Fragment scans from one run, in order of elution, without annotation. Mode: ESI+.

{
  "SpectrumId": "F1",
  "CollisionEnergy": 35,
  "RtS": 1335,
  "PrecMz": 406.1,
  "ms2": [[130.2, 3], [141.1, 6], [145.1, 5], [165.1, 3], [181.0, 16], [227.0, 100], [243.5, 5], [251.1, 6], [255.2, 4], [256.4, 5], [268.0, 4], [273.9, 4], [289.0, 2], [298.1, 4], [327.5, 7], [331.1, 8], [333.7, 3], [344.0, 9], [347.0, 13], [350.1, 5], [359.7, 16], [363.0, 10], [371.4, 3], [378.1, 4], [386.7, 6], [388.3, 36], [389.1, 3], [405.9, 8]]
}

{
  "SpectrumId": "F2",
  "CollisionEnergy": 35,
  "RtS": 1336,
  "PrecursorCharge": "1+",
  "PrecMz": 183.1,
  "ms2": [[69.0, 2], [99.1, 1], [111.0, 1], [129.0, 4], [137.1, 15], [142.0, 5], [147.0, 24], [165.0, 100]]
}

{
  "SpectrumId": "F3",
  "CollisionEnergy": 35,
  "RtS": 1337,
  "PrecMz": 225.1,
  "ms2": [[86.9, 4], [105.0, 1], [118.9, 6], [120.9, 4], [136.9, 2], [138.9, 3], [147.1, 1], [161.0, 2], [165.0, 2], [179.1, 2], [182.9, 1], [184.0, 1], [189.0, 3], [197.1, 2], [207.0, 100], [208.2, 2], [209.0, 5]]
}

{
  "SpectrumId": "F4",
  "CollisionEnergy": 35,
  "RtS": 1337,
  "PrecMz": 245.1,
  "ms2": [[96.9, 4], [104.1, 2], [126.2, 5], [141.1, 5], [145.0, 3], [149.1, 4], [154.0, 2], [155.1, 3], [163.1, 7], [169.1, 5], [171.1, 10], [179.0, 7], [181.0, 4], [185.1, 6], [187.1, 8], [189.1, 7], [191.0, 2], [196.9, 4], [198.0, 18], [199.2, 29], [201.1, 12], [203.2, 7], [209.2, 18], [215.0, 8], [217.2, 20], [226.3, 18], [227.0, 100], [227.8, 6]]
}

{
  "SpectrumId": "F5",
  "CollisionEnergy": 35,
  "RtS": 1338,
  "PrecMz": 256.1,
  "ms2": [[107.0, 3], [124.0, 4], [125.0, 3], [125.9, 4], [127.9, 2], [130.1, 18], [131.1, 7], [137.1, 7], [148.1, 3], [156.2, 3], [161.4, 3], [163.1, 3], [171.2, 2], [174.0, 4], [178.2, 2], [188.8, 3], [196.0, 6], [197.2, 2], [208.1, 3], [210.3, 4], [211.3, 2], [212.1, 5], [214.9, 20], [220.3, 18], [221.2, 2], [238.2, 54], [239.0, 100], [242.3, 2]]
}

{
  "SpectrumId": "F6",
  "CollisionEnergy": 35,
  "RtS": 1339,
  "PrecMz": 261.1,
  "ms2": [[85.0, 1], [130.9, 100], [147.0, 1], [171.0, 5], [177.1, 1], [201.1, 4], [215.1, 10], [216.8, 1], [219.2, 2], [220.0, 2], [225.0, 1], [228.9, 1], [233.0, 2], [242.6, 3], [243.2, 15], [246.2, 1]]
}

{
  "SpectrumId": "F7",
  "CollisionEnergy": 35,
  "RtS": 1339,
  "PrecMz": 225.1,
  "ms2": [[86.9, 4], [105.0, 1], [119.0, 6], [120.9, 4], [136.9, 2], [138.9, 2], [160.9, 4], [165.0, 2], [179.0, 4], [184.0, 1], [189.0, 3], [197.1, 1], [207.0, 100], [208.0, 1], [209.1, 5]]
}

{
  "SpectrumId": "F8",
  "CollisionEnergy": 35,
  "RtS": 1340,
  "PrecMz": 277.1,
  "ms2": [[94.1, 1], [127.1, 1], [133.1, 1], [146.9, 1], [151.1, 2], [161.0, 3], [162.9, 1], [170.9, 3], [172.2, 2], [173.1, 1], [181.2, 1], [189.0, 2], [205.0, 3], [207.1, 1], [213.2, 2], [217.3, 2], [221.3, 2], [230.5, 4], [231.1, 16], [232.1, 2], [235.2, 100], [241.1, 1], [245.1, 1], [246.3, 2], [249.1, 5], [259.2, 32], [277.0, 1]]
}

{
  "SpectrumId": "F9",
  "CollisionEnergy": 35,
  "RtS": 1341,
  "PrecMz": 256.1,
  "ms2": [[107.1, 3], [113.0, 2], [121.9, 3], [124.1, 5], [129.5, 7], [130.2, 14], [148.1, 6], [152.2, 2], [157.2, 4], [162.0, 2], [163.0, 3], [164.2, 5], [166.0, 4], [196.1, 3], [207.1, 3], [208.1, 6], [210.1, 15], [211.3, 11], [212.2, 6], [214.1, 3], [215.0, 13], [219.2, 7], [220.0, 8], [221.0, 10], [228.0, 9], [231.2, 4], [238.3, 77], [239.2, 100]]
}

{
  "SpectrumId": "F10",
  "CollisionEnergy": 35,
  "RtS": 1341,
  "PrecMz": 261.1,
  "ms2": [[85.0, 2], [131.0, 100], [146.9, 1], [171.0, 3], [201.0, 2], [215.1, 5], [219.9, 3], [225.1, 2], [243.0, 15]]
}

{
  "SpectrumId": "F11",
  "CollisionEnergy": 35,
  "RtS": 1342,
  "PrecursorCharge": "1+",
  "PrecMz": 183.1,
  "ms2": [[68.9, 2], [111.0, 1], [129.0, 4], [137.0, 14], [142.0, 6], [147.0, 26], [164.9, 100]]
}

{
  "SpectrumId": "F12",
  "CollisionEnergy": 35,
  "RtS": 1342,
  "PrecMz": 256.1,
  "ms2": [[93.0, 3], [109.0, 2], [124.2, 6], [130.2, 16], [141.9, 6], [152.1, 2], [153.1, 5], [163.3, 3], [166.0, 3], [167.2, 3], [172.2, 2], [174.3, 2], [178.2, 3], [182.9, 4], [190.0, 4], [196.2, 2], [200.0, 3], [208.0, 7], [210.1, 4], [211.0, 4], [212.0, 5], [214.0, 3], [215.0, 10], [219.1, 2], [220.1, 8], [228.0, 10], [238.0, 46], [239.0, 100]]
}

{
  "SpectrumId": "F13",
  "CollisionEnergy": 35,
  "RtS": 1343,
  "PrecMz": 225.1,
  "ms2": [[87.0, 4], [105.0, 1], [119.0, 7], [120.9, 4], [136.9, 2], [138.9, 2], [147.0, 1], [161.0, 4], [165.1, 2], [179.1, 3], [184.0, 2], [188.9, 2], [197.1, 2], [207.0, 100], [208.2, 1], [209.1, 6]]
}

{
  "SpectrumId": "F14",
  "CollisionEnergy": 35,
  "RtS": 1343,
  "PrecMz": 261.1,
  "ms2": [[85.1, 2], [130.9, 100], [147.0, 2], [171.1, 3], [215.1, 6], [217.0, 1], [220.0, 1], [225.2, 1], [233.0, 3], [242.5, 3], [243.2, 14]]
}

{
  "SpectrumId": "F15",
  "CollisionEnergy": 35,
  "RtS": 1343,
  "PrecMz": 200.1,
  "ms2": [[93.1, 6], [97.0, 21], [98.3, 7], [98.9, 17], [100.1, 12], [101.9, 6], [110.9, 7], [112.2, 8], [116.2, 8], [121.1, 7], [121.8, 14], [125.0, 7], [127.8, 12], [129.3, 17], [136.0, 16], [140.3, 9], [141.5, 7], [144.2, 10], [152.0, 10], [153.9, 23], [156.2, 8], [159.0, 77], [164.1, 7], [172.1, 19], [176.7, 9], [181.1, 7], [182.1, 100], [183.2, 70]]
}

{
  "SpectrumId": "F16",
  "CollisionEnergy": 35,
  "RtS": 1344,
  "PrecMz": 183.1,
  "ms2": [[69.0, 2], [99.0, 2], [111.0, 1], [129.0, 5], [137.0, 13], [141.9, 5], [147.0, 28], [165.0, 100]]
}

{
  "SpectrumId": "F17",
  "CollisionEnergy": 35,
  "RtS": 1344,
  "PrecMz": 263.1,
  "ms2": [[110.9, 2], [131.0, 20], [132.1, 3], [133.2, 28], [149.0, 12], [159.0, 3], [165.0, 5], [173.1, 4], [174.9, 3], [177.1, 2], [179.0, 3], [183.1, 6], [189.3, 2], [202.1, 3], [203.0, 8], [205.0, 3], [207.2, 2], [210.0, 2], [217.1, 61], [218.0, 2], [219.0, 5], [220.9, 3], [227.2, 4], [229.9, 3], [233.0, 4], [235.1, 22], [245.0, 100], [254.0, 3]]
}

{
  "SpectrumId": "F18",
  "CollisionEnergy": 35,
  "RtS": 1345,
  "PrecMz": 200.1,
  "ms2": [[69.8, 6], [71.9, 4], [81.6, 8], [82.8, 10], [84.0, 5], [95.0, 7], [96.0, 8], [97.1, 10], [97.9, 21], [108.1, 5], [109.9, 4], [111.1, 9], [114.1, 5], [115.9, 11], [122.0, 13], [137.9, 6], [139.2, 5], [154.1, 10], [155.1, 6], [155.9, 14], [158.9, 85], [164.2, 31], [172.0, 5], [176.8, 6], [182.0, 55], [183.1, 100], [186.0, 6], [191.1, 7]]
}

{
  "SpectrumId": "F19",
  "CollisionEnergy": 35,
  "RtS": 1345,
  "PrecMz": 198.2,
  "ms2": [[67.0, 14], [68.9, 66], [71.0, 11], [72.1, 23], [79.0, 26], [81.0, 53], [82.9, 100], [86.0, 23], [92.9, 37], [94.9, 54], [97.0, 89], [100.0, 37], [107.0, 63], [109.0, 13], [111.1, 39], [114.1, 35], [121.0, 46], [123.1, 11], [125.1, 20], [128.1, 27], [135.1, 11], [139.1, 14], [142.0, 11], [156.2, 13], [157.0, 8], [163.1, 22], [180.1, 90], [181.1, 9]]
}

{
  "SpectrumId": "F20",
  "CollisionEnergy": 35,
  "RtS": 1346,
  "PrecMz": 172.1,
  "ms2": [[57.0, 1], [74.0, 3], [84.1, 3], [85.1, 2], [89.0, 15], [90.0, 5], [100.1, 2], [102.1, 3], [108.2, 5], [111.1, 3], [112.7, 3], [120.8, 3], [124.2, 2], [128.0, 13], [129.1, 3], [129.8, 10], [131.0, 22], [139.9, 2], [143.8, 3], [151.0, 2], [154.1, 100], [155.1, 6]]
}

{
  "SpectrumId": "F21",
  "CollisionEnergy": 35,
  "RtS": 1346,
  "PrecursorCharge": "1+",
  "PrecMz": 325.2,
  "ms2": [[133.0, 4], [163.0, 1], [202.9, 2], [212.0, 3], [213.1, 4], [268.1, 72], [269.1, 100], [279.1, 2], [280.2, 1], [283.2, 1], [288.8, 3], [307.2, 5], [310.0, 1]]
}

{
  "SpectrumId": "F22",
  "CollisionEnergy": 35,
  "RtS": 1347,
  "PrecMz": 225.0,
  "ms2": [[86.9, 5], [115.0, 1], [119.0, 7], [120.9, 4], [136.9, 2], [138.8, 2], [147.1, 1], [161.0, 3], [165.1, 2], [178.2, 1], [179.1, 4], [189.0, 3], [197.1, 2], [207.0, 100], [208.1, 1], [209.1, 6]]
}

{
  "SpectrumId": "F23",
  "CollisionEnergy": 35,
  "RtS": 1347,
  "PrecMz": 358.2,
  "ms2": [[106.1, 4], [133.2, 1], [147.3, 2], [268.3, 1], [286.3, 2], [295.0, 4], [296.4, 3], [298.5, 1], [311.8, 2], [312.4, 3], [314.4, 4], [339.5, 11], [340.4, 100], [341.3, 1]]
}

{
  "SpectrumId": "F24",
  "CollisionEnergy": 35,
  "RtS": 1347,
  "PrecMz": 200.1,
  "ms2": [[71.1, 6], [81.1, 5], [82.1, 7], [82.9, 17], [84.0, 14], [97.0, 12], [98.0, 5], [98.9, 4], [101.4, 6], [109.9, 10], [111.2, 7], [112.2, 5], [115.1, 6], [115.8, 5], [125.2, 6], [130.2, 5], [136.2, 7], [138.2, 8], [153.9, 23], [158.9, 48], [164.1, 9], [171.6, 6], [172.2, 10], [180.5, 9], [182.0, 100], [183.1, 76], [188.2, 8], [199.8, 5]]
}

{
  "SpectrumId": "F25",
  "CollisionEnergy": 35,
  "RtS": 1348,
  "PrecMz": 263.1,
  "ms2": [[116.7, 2], [121.0, 3], [130.1, 2], [131.0, 21], [133.0, 19], [137.0, 3], [148.9, 14], [159.1, 2], [175.1, 3], [176.9, 6], [179.0, 2], [183.1, 9], [187.0, 3], [189.1, 2], [191.0, 3], [201.3, 2], [203.0, 7], [205.1, 3], [207.2, 2], [216.9, 79], [217.6, 2], [219.2, 4], [221.1, 6], [222.0, 6], [227.0, 5], [233.2, 3], [235.1, 23], [245.0, 100]]
}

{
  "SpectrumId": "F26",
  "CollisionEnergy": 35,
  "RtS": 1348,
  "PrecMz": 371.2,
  "ms2": [[133.0, 100], [152.7, 2], [154.9, 2], [165.2, 5], [177.2, 9], [193.0, 3], [203.2, 2], [209.0, 3], [215.2, 2], [221.2, 1], [238.9, 26], [241.4, 5], [247.1, 2], [259.1, 3], [265.1, 6], [280.8, 7], [291.0, 2], [301.7, 2], [309.1, 3], [310.6, 9], [311.8, 3], [324.8, 7], [327.1, 3], [339.2, 4], [342.8, 3], [353.2, 46], [355.1, 12], [371.1, 2]]
}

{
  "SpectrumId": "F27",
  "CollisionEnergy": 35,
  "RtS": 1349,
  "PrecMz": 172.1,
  "ms2": [[56.0, 2], [71.9, 8], [74.3, 2], [76.8, 5], [83.9, 8], [88.9, 9], [90.2, 5], [96.8, 6], [100.0, 3], [101.9, 3], [111.8, 5], [113.0, 6], [126.0, 9], [127.1, 5], [130.1, 7], [130.8, 20], [136.0, 6], [140.3, 8], [142.0, 6], [144.1, 6], [151.1, 10], [154.1, 100], [155.0, 11]]
}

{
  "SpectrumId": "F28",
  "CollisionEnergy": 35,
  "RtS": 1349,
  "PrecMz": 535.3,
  "ms2": [[249.0, 2], [264.9, 4], [267.1, 6], [281.2, 46], [283.1, 3], [284.6, 3], [298.2, 4], [299.2, 2], [402.8, 1], [405.0, 3], [437.1, 3], [517.2, 1], [518.6, 6], [519.4, 100], [535.2, 3]]
}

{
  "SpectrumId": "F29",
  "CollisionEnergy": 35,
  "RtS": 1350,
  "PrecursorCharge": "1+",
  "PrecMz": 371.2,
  "ms2": [[121.1, 2], [133.1, 100], [159.1, 2], [163.0, 4], [165.1, 2], [167.3, 2], [169.2, 2], [183.1, 6], [195.1, 2], [203.2, 2], [209.1, 3], [219.0, 2], [237.1, 3], [239.0, 14], [265.0, 4], [283.1, 8], [286.8, 2], [309.2, 5], [310.2, 2], [313.0, 4], [325.3, 8], [327.1, 3], [328.3, 2], [335.1, 6], [339.0, 2], [351.2, 2], [353.0, 13], [355.2, 12]]
}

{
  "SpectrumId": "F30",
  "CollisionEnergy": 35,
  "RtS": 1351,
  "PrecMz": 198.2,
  "ms2": [[66.9, 19], [69.0, 43], [70.9, 9], [72.0, 17], [78.9, 25], [81.0, 42], [83.0, 100], [85.0, 8], [86.0, 20], [93.1, 42], [95.0, 42], [96.2, 8], [96.9, 78], [100.0, 21], [107.0, 58], [109.1, 12], [111.1, 30], [114.0, 30], [121.1, 49], [124.0, 8], [125.0, 14], [128.0, 33], [135.0, 8], [156.2, 11], [162.9, 26], [170.2, 8], [180.1, 54], [181.1, 10]]
}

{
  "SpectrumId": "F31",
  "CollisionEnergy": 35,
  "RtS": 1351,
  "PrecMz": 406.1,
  "ms2": [[133.2, 2], [144.8, 5], [165.2, 2], [179.9, 2], [181.1, 16], [199.1, 3], [202.2, 2], [205.0, 2], [223.1, 1], [227.1, 100], [243.2, 1], [244.1, 2], [258.0, 9], [280.1, 2], [304.0, 2], [310.5, 5], [315.9, 7], [318.0, 2], [321.1, 2], [335.1, 3], [342.3, 2], [345.6, 3], [346.7, 4], [359.8, 8], [362.4, 7], [369.3, 2], [387.7, 12], [388.5, 6]]
}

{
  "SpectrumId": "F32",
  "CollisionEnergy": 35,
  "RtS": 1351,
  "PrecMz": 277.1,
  "ms2": [[139.2, 1], [168.9, 1], [171.1, 1], [172.0, 2], [177.2, 1], [188.9, 2], [193.1, 1], [203.0, 2], [207.0, 1], [217.2, 2], [223.1, 1], [231.0, 13], [232.9, 2], [235.1, 100], [235.9, 1], [241.1, 4], [249.1, 6], [259.1, 18], [260.2, 1]]
}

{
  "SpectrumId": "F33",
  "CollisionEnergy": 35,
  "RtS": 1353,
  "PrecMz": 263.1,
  "ms2": [[86.7, 3], [131.0, 20], [132.4, 4], [133.1, 19], [147.0, 3], [148.2, 3], [148.9, 5], [155.1, 3], [157.0, 4], [161.0, 4], [167.0, 5], [173.1, 8], [174.9, 7], [182.0, 5], [183.1, 6], [185.1, 3], [189.1, 5], [203.0, 5], [217.1, 71], [218.1, 4], [219.2, 7], [221.2, 3], [227.0, 10], [231.2, 6], [233.0, 5], [235.1, 25], [245.1, 100], [246.1, 4]]
}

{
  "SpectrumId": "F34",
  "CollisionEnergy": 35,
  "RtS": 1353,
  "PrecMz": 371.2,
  "ms2": [[128.9, 3], [133.1, 100], [147.1, 7], [153.2, 3], [177.1, 10], [182.3, 2], [207.4, 2], [209.0, 10], [224.7, 2], [239.1, 10], [240.2, 7], [258.8, 4], [269.3, 5], [283.4, 11], [295.0, 3], [297.5, 2], [309.4, 2], [311.0, 3], [325.3, 7], [327.2, 4], [328.3, 3], [335.0, 6], [343.0, 2], [348.6, 3], [353.1, 21], [355.0, 19], [356.1, 6], [362.0, 2]]
}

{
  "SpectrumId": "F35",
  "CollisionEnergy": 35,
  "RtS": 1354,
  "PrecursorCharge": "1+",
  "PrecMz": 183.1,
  "ms2": [[100.0, 1], [124.1, 1], [130.0, 2], [137.0, 3], [138.1, 21], [140.1, 2], [142.0, 4], [142.9, 7], [148.1, 10], [155.9, 1], [165.9, 100]]
}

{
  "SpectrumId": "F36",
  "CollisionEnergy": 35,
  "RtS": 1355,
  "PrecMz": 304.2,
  "ms2": [[101.3, 3], [126.0, 2], [141.9, 3], [143.0, 3], [147.9, 3], [162.9, 2], [188.0, 8], [191.1, 3], [197.0, 4], [198.9, 9], [202.9, 4], [218.7, 3], [221.0, 3], [222.5, 6], [228.2, 2], [232.2, 4], [233.5, 2], [245.1, 5], [258.0, 19], [259.1, 7], [259.9, 5], [262.0, 5], [262.9, 22], [275.9, 8], [286.2, 50], [286.8, 100], [288.1, 3], [304.1, 5]]
}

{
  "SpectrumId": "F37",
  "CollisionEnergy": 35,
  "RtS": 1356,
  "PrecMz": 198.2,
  "ms2": [[66.9, 19], [69.0, 38], [71.0, 16], [72.0, 12], [79.0, 22], [81.0, 53], [83.0, 100], [84.9, 9], [86.0, 22], [93.0, 43], [95.0, 52], [96.9, 96], [100.0, 42], [107.0, 59], [109.3, 20], [110.4, 7], [111.1, 45], [113.9, 31], [120.9, 62], [124.2, 9], [125.0, 27], [128.1, 25], [135.1, 14], [139.1, 10], [163.0, 41], [170.1, 11], [180.0, 79], [181.0, 19]]
}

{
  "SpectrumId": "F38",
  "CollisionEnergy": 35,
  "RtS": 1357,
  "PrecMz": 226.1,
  "ms2": [[120.0, 2], [162.8, 12], [180.1, 2], [184.6, 3], [191.0, 2], [208.0, 32], [208.8, 100], [210.1, 3]]
}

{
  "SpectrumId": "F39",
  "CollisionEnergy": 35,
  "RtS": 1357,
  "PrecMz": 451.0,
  "ms2": [[139.0, 10], [146.8, 8], [156.8, 29], [183.1, 13], [193.3, 25], [241.3, 10], [242.9, 5], [244.9, 23], [260.7, 20], [271.2, 10], [289.1, 27], [303.1, 13], [319.1, 16], [321.1, 11], [337.1, 7], [358.7, 18], [365.5, 11], [375.1, 13], [377.4, 66], [387.1, 6], [391.1, 69], [392.0, 7], [405.3, 19], [407.4, 39], [408.0, 9], [431.1, 5], [433.1, 100], [433.7, 8]]
}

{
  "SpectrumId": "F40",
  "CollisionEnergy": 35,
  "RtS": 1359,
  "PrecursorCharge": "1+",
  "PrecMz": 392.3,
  "ms2": [[148.9, 100], [150.0, 65], [166.9, 35], [167.9, 17], [207.4, 1], [212.0, 3], [227.2, 1], [243.9, 2], [260.5, 8], [261.6, 13], [263.1, 2], [270.1, 4], [279.0, 17], [279.9, 21], [285.0, 2], [290.0, 2], [303.8, 4], [312.1, 5], [318.3, 1], [330.0, 3], [332.2, 2], [333.1, 4], [339.3, 2], [346.1, 19], [347.4, 5], [348.1, 1], [361.3, 3], [374.4, 6]]
}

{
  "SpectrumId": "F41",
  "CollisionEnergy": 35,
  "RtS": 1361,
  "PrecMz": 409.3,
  "ms2": [[123.0, 17], [149.1, 11], [183.3, 53], [191.1, 12], [205.1, 18], [211.2, 13], [213.2, 8], [235.1, 16], [259.3, 15], [261.2, 9], [276.9, 12], [279.0, 16], [285.2, 8], [289.2, 25], [292.9, 10], [323.2, 37], [329.2, 12], [332.9, 13], [350.1, 34], [351.2, 11], [363.1, 100], [367.9, 21], [373.2, 14], [379.1, 8], [390.8, 65], [391.4, 26], [393.3, 11], [400.4, 27]]
}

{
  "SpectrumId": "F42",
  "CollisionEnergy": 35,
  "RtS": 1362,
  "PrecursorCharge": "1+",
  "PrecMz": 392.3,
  "ms2": [[114.2, 2], [149.0, 100], [150.1, 43], [151.0, 3], [162.2, 2], [167.0, 33], [168.1, 10], [189.1, 2], [230.2, 4], [231.1, 5], [257.1, 3], [260.1, 5], [261.4, 11], [262.1, 3], [278.9, 20], [280.0, 45], [283.1, 2], [300.2, 2], [306.0, 6], [324.9, 3], [332.1, 2], [333.2, 2], [336.9, 6], [346.0, 27], [347.9, 10], [356.2, 4], [362.6, 3], [374.2, 11]]
}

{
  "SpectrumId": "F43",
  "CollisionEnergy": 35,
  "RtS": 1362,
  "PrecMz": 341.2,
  "ms2": [[133.1, 85], [175.0, 5], [177.6, 4], [178.8, 11], [193.0, 7], [201.0, 4], [209.0, 17], [219.0, 9], [233.1, 5], [237.1, 19], [238.9, 8], [246.2, 4], [251.1, 4], [259.5, 7], [265.1, 7], [281.1, 4], [283.2, 12], [287.1, 5], [295.2, 34], [296.2, 17], [297.0, 4], [305.1, 9], [312.5, 32], [313.2, 8], [317.9, 17], [323.2, 100], [324.2, 8], [325.4, 6]]
}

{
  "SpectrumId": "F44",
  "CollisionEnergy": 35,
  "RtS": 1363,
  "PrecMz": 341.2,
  "ms2": [[133.1, 90], [134.9, 5], [159.2, 8], [177.1, 9], [201.0, 7], [209.2, 6], [211.0, 11], [213.0, 6], [219.1, 21], [225.0, 9], [236.0, 5], [239.4, 10], [244.6, 6], [265.2, 10], [269.2, 11], [271.1, 9], [282.3, 12], [283.1, 11], [284.3, 7], [294.8, 24], [295.8, 5], [296.9, 19], [297.9, 8], [305.2, 10], [313.0, 15], [323.1, 100], [324.2, 16], [325.3, 14]]
}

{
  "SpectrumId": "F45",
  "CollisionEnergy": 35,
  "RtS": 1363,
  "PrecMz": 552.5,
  "ms2": [[239.1, 14], [264.2, 9], [295.0, 66], [335.7, 30], [342.6, 60], [343.2, 37], [389.8, 17], [417.0, 12], [454.0, 100], [463.9, 17], [492.1, 17], [505.7, 13], [517.0, 28], [534.9, 34]]
}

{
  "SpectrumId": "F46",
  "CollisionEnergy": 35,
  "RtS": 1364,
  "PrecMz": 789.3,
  "ms2": [[474.8, 75], [585.0, 100], [597.3, 43], [614.5, 43], [689.3, 97]]
}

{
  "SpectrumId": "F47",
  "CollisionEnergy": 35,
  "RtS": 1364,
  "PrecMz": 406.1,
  "ms2": [[141.0, 4], [145.1, 6], [180.0, 6], [181.0, 25], [183.4, 6], [185.9, 2], [215.9, 7], [227.1, 100], [243.8, 3], [256.3, 3], [276.0, 3], [289.0, 3], [290.1, 4], [302.1, 7], [316.1, 3], [318.0, 3], [342.2, 1], [352.4, 2], [360.0, 38], [361.1, 4], [362.0, 1], [363.4, 3], [365.2, 3], [387.0, 3], [388.4, 6], [389.2, 9]]
}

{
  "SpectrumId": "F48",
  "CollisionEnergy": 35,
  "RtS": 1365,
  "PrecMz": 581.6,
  "ms2": [[205.2, 19], [262.8, 100], [298.9, 19], [320.1, 40], [348.9, 53], [395.1, 28], [399.2, 19], [515.2, 30], [521.0, 26]]
}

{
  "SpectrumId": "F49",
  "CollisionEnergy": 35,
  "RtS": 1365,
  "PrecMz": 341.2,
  "ms2": [[103.0, 4], [125.1, 4], [133.0, 100], [137.0, 4], [138.8, 5], [144.9, 10], [149.2, 9], [161.0, 6], [162.7, 4], [173.1, 5], [211.0, 11], [219.2, 12], [236.9, 37], [245.4, 5], [269.0, 7], [271.3, 5], [282.4, 5], [283.4, 8], [294.9, 21], [296.8, 23], [297.9, 17], [298.9, 5], [311.2, 4], [312.8, 11], [317.5, 4], [323.1, 48], [324.3, 7], [325.1, 5]]
}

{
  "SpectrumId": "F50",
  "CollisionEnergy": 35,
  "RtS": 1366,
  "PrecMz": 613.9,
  "ms2": [[355.3, 15], [369.8, 31], [374.2, 25], [390.0, 31], [439.9, 82], [459.5, 20], [492.2, 17], [517.4, 36], [525.2, 29], [567.7, 25], [596.4, 100]]
}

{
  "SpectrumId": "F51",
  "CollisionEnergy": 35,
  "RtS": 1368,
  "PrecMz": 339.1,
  "ms2": [[131.0, 100], [133.1, 32], [145.0, 5], [151.2, 8], [163.1, 10], [177.1, 42], [189.1, 4], [191.0, 46], [207.0, 23], [209.0, 23], [223.0, 4], [235.0, 5], [247.1, 11], [249.0, 12], [255.1, 4], [258.0, 6], [266.7, 3], [279.2, 4], [280.1, 7], [293.0, 68], [294.8, 5], [297.9, 10], [303.2, 7], [311.1, 6], [318.9, 5], [320.3, 4], [321.2, 34], [322.0, 6]]
}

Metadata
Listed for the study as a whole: Petroselinum crispum, blank sample
Acquired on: LTQ-FT (Thermo Fisher Scientific)
Sample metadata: organism: Petroselinum crispum; tissue: shoot; cultivar: Paramount; treatment: greenhouse grown, 15N labeled
Title: LC-MS analysis of parsley
Accession: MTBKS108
